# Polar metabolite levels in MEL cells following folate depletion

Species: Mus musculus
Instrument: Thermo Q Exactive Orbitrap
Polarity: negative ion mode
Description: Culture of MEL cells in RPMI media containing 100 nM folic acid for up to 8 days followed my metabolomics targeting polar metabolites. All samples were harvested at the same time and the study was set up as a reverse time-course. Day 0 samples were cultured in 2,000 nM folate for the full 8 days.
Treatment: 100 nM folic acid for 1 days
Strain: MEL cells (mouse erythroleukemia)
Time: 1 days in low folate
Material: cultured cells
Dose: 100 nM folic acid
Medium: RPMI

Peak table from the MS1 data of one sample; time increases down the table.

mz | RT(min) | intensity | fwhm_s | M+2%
248.979 | 9.12 | 6.9e4 | 9 | -
352.095 | 9.12 | 6.8e4 | 9 | -
125.025 | 9.12 | 6.7e4 | 14 | -
74.025 | 9.12 | 5.2e4 | 9 | -
166.055 | 9.15 | 3.8e5 | 20 | -
347.027 | 9.15 | 3.7e5 | 23 | -
378.074 | 9.15 | 3.1e5 | 20 | -
694.133 | 9.15 | 3.0e5 | 18 | -
380.048 | 9.15 | 2.4e5 | 14 | -
127.999 | 9.15 | 2.3e5 | 105 | -
374.115 | 9.15 | 2.2e5 | 14 | -
135.971 | 9.15 | 1.9e5 | 23 | -
346.562 | 9.15 | 1.3e5 | 11 | -
149.046 | 9.15 | 1.1e5 | 18 | -
156.968 | 9.15 | 1.0e5 | 14 | -
136.041 | 9.15 | 9.5e4 | 18 | -
205.053 | 9.15 | 9.4e4 | 14 | -
248.024 | 9.15 | 8.5e4 | 14 | -
162.013 | 9.15 | 4.2e4 | 9 | -
381.032 | 9.19 | 5.2e5 | 18 | -
90.972 | 9.19 | 4.0e5 | 20 | -
397.081 | 9.19 | 3.5e5 | 18 | -
143.035 | 9.19 | 3.5e5 | 20 | -
408.060 | 9.19 | 2.5e5 | 20 | -
321.047 | 9.19 | 2.4e5 | 20 | -
318.078 | 9.19 | 1.9e5 | 16 | -
116.960 | 9.19 | 1.8e5 | 16 | -
394.081 | 9.19 | 1.4e5 | 14 | -
398.059 | 9.19 | 1.4e5 | 14 | -
141.017 | 9.19 | 1.2e5 | 11 | -
406.045 | 9.19 | 1.1e5 | 11 | -
396.085 | 9.19 | 9.2e4 | 18 | -
538.084 | 9.19 | 9.1e4 | 9 | -
390.983 | 9.19 | 9.0e4 | 11 | -
153.017 | 9.19 | 7.7e4 | 11 | -
114.028 | 9.19 | 6.9e4 | 9 | -
282.066 | 9.19 | 5.6e4 | 9 | -
391.034 | 9.23 | 4.7e5 | 16 | -
409.045 | 9.23 | 3.0e5 | 11 | -
720.066 | 9.23 | 2.1e5 | 7 | -
854.136 | 9.23 | 1.9e5 | 9 | -
390.037 | 9.23 | 1.4e5 | 14 | -
144.976 | 9.23 | 1.4e5 | 16 | -
578.030 | 9.23 | 1.4e5 | 9 | -
256.237 | 9.23 | 1.2e5 | 16 | -
220.029 | 9.23 | 1.2e5 | 7 | -
241.218 | 9.23 | 1.1e5 | 16 | -
313.005 | 9.23 | 1.1e5 | 14 | -
152.981 | 9.23 | 1.0e5 | 16 | -
115.077 | 9.23 | 9.0e4 | 9 | -
126.020 | 9.23 | 8.3e4 | 14 | -
80.965 | 9.23 | 7.9e4 | 16 | -
102.028 | 9.23 | 7.9e4 | 11 | -
692.118 | 9.23 | 7.8e4 | 9 | -
231.099 | 9.23 | 6.9e4 | 11 | -
576.033 | 9.27 | 4.2e5 | 14 | -
307.035 | 9.27 | 3.7e5 | 7 | -
95.980 | 9.27 | 3.4e5 | 20 | -
73.570 | 9.27 | 3.1e5 | 9 | -
96.978 | 9.27 | 2.9e5 | 23 | -
363.075 | 9.27 | 2.7e5 | 7 | -
73.569 | 9.27 | 2.3e5 | 9 | -
219.176 | 9.27 | 2.0e5 | 14 | -
327.132 | 9.27 | 1.9e5 | 14 | -
684.089 | 9.27 | 1.8e5 | 7 | -
116.072 | 9.27 | 1.3e5 | 14 | -
253.218 | 9.27 | 1.3e5 | 18 | -
298.037 | 9.27 | 1.0e5 | 9 | -
121.041 | 9.31 | 2.6e5 | 9 | -
390.050 | 9.31 | 2.4e5 | 20 | -
382.064 | 9.31 | 1.9e5 | 9 | -
283.265 | 9.31 | 1.7e5 | 20 | -
386.067 | 9.34 | 5.0e5 | 7 | -
519.097 | 9.40 | 7.5e4 | 11 | -
501.218 | 9.48 | 4.6e4 | 29 | -
505.080 | 9.55 | 3.1e4 | 11 | -
515.233 | 9.59 | 4.5e4 | 29 | -
506.054 | 9.66 | 3.7e4 | 11 | -
507.097 | 9.66 | 2.8e4 | 14 | -
95.962 | 9.83 | 3.3e5 | 14 | -
145.998 | 9.87 | 5.2e5 | 11 | -
88.004 | 9.87 | 4.4e5 | 53 | -
108.043 | 9.87 | 3.4e5 | 9 | -
167.035 | 9.87 | 3.2e5 | 11 | -
344.050 | 9.87 | 2.1e5 | 9 | -
507.079 | 9.89 | 3.8e4 | 11 | -
514.112 | 9.89 | 2.4e4 | 7 | -
114.056 | 9.91 | 3.1e5 | 92 | -
331.048 | 9.91 | 2.9e5 | 16 | -
116.036 | 9.91 | 2.7e5 | 46 | -
202.004 | 9.95 | 3.8e5 | 11 | -
365.037 | 9.95 | 2.9e5 | 14 | -
189.004 | 9.95 | 2.6e5 | 11 | -
137.941 | 9.95 | 2.5e5 | 14 | -
227.202 | 9.95 | 1.5e5 | 139 | -
507.149 | 9.95 | 1.4e5 | 7 | -
386.067 | 9.99 | 5.1e5 | 53 | -
76.970 | 9.99 | 4.3e5 | 150 | -
343.093 | 9.99 | 3.4e5 | 9 | -
334.127 | 9.99 | 3.1e5 | 9 | -
228.997 | 9.99 | 2.5e5 | 23 | -
510.159 | 10.00 | 2.7e4 | 14 | -
110.025 | 10.02 | 4.2e5 | 115 | -
349.028 | 10.02 | 2.9e5 | 9 | -
558.067 | 10.02 | 2.6e5 | 9 | -
350.050 | 10.02 | 2.4e5 | 27 | -
127.898 | 10.02 | 1.6e5 | 14 | -
315.097 | 10.02 | 1.6e5 | 9 | -
389.015 | 10.02 | 1.5e5 | 16 | -
491.129 | 10.02 | 1.5e5 | 9 | -
517.142 | 10.04 | 2.9e4 | 14 | -
95.980 | 10.06 | 4.0e5 | 216 | -
175.040 | 10.06 | 4.0e5 | 23 | -
75.009 | 10.06 | 3.6e5 | 69 | -
347.040 | 10.06 | 2.7e5 | 9 | -
200.025 | 10.06 | 2.4e5 | 16 | -
83.014 | 10.06 | 2.1e5 | 16 | -
437.021 | 10.06 | 1.8e5 | 20 | -
515.234 | 10.06 | 5.6e4 | 7 | -
88.041 | 10.10 | 4.3e5 | 18 | -
154.013 | 10.10 | 4.1e5 | 14 | -
278.003 | 10.10 | 3.2e5 | 20 | -
349.043 | 10.10 | 3.1e5 | 30 | -
308.063 | 10.10 | 3.0e5 | 11 | -
272.055 | 10.10 | 2.9e5 | 11 | -
114.020 | 10.10 | 2.4e5 | 14 | -
328.060 | 10.10 | 2.2e5 | 23 | -
226.997 | 10.10 | 1.5e5 | 41 | -
308.082 | 10.10 | 1.2e5 | 9 | -
300.050 | 10.14 | 3.2e5 | 16 | -
125.901 | 10.14 | 2.2e5 | 21 | -
215.005 | 10.14 | 2.1e5 | 21 | -
98.025 | 10.14 | 1.5e5 | 37 | -
73.030 | 10.14 | 1.5e5 | 32 | -
80.975 | 10.14 | 1.3e5 | 9 | -
142.051 | 10.14 | 1.3e5 | 137 | -
405.045 | 10.14 | 1.2e5 | 9 | -
115.040 | 10.14 | 8.6e4 | 62 | -
447.993 | 10.18 | 2.7e5 | 14 | -
121.030 | 10.18 | 2.4e5 | 256 | -
130.015 | 10.18 | 1.4e5 | 37 | -
72.993 | 10.18 | 1.3e5 | 27 | -
259.023 | 10.18 | 1.3e5 | 14 | -
290.968 | 10.18 | 9.9e4 | 9 | -
160.950 | 10.18 | 9.3e4 | 21 | -
487.102 | 10.21 | 3.6e5 | 14 | -
125.047 | 10.21 | 2.5e5 | 11 | -
116.983 | 10.21 | 2.2e5 | 37 | -
394.053 | 10.21 | 1.7e5 | 30 | -
387.068 | 10.21 | 1.7e5 | 34 | -
189.004 | 10.21 | 1.3e5 | 16 | -
259.008 | 10.21 | 1.0e5 | 9 | -
501.218 | 10.21 | 4.9e4 | 25 | -
506.092 | 10.21 | 3.9e4 | 7 | -
123.902 | 10.25 | 4.5e5 | 59 | -
392.053 | 10.25 | 3.3e5 | 34 | -
96.978 | 10.25 | 2.7e5 | 37 | -
470.083 | 10.25 | 2.6e5 | 11 | -
256.023 | 10.25 | 2.0e5 | 9 | -
323.063 | 10.25 | 1.3e5 | 25 | -
489.078 | 10.25 | 1.2e5 | 11 | -
175.001 | 10.25 | 1.2e5 | 11 | -
168.013 | 10.25 | 9.7e4 | 25 | -
253.033 | 10.25 | 8.3e4 | 11 | -
504.000 | 10.25 | 3.6e4 | 7 | -
513.241 | 10.25 | 3.5e4 | 7 | -
628.060 | 10.29 | 4.2e5 | 14 | -
390.038 | 10.29 | 3.6e5 | 48 | -
174.947 | 10.29 | 2.6e5 | 11 | -
283.265 | 10.29 | 1.6e5 | 153 | -
234.026 | 10.29 | 1.5e5 | 14 | -
804.095 | 10.29 | 1.5e5 | 11 | -
143.108 | 10.29 | 1.2e5 | 328 | -
208.019 | 10.29 | 6.9e4 | 9 | -
644.031 | 10.29 | 4.9e4 | 9 | -
243.099 | 10.33 | 2.3e5 | 14 | -
120.030 | 10.33 | 2.1e5 | 11 | -
201.017 | 10.33 | 1.5e5 | 11 | -
322.046 | 10.33 | 1.0e5 | 14 | -
316.033 | 10.33 | 9.4e4 | 9 | -
171.140 | 10.33 | 9.1e4 | 262 | -
277.944 | 10.33 | 6.5e4 | 9 | -
507.055 | 10.33 | 3.6e4 | 11 | -
157.124 | 10.37 | 2.3e5 | 531 | -
246.969 | 10.37 | 2.1e5 | 14 | -
164.057 | 10.37 | 1.7e5 | 21 | -
423.002 | 10.37 | 1.6e5 | 9 | -
410.565 | 10.37 | 1.5e5 | 14 | -
425.040 | 10.37 | 1.3e5 | 9 | -
377.014 | 10.37 | 1.1e5 | 11 | -
111.020 | 10.37 | 9.7e4 | 46 | -
339.201 | 10.37 | 7.9e4 | 44 | -
406.033 | 10.37 | 7.4e4 | 16 | -
171.067 | 10.37 | 6.7e4 | 35 | -
148.050 | 10.37 | 5.0e4 | 9 | -
379.030 | 10.40 | 4.6e5 | 11 | -
218.031 | 10.40 | 4.3e5 | 44 | -
407.029 | 10.40 | 2.3e5 | 11 | -
127.999 | 10.40 | 1.8e5 | 53 | -
254.698 | 10.40 | 1.2e5 | 14 | -
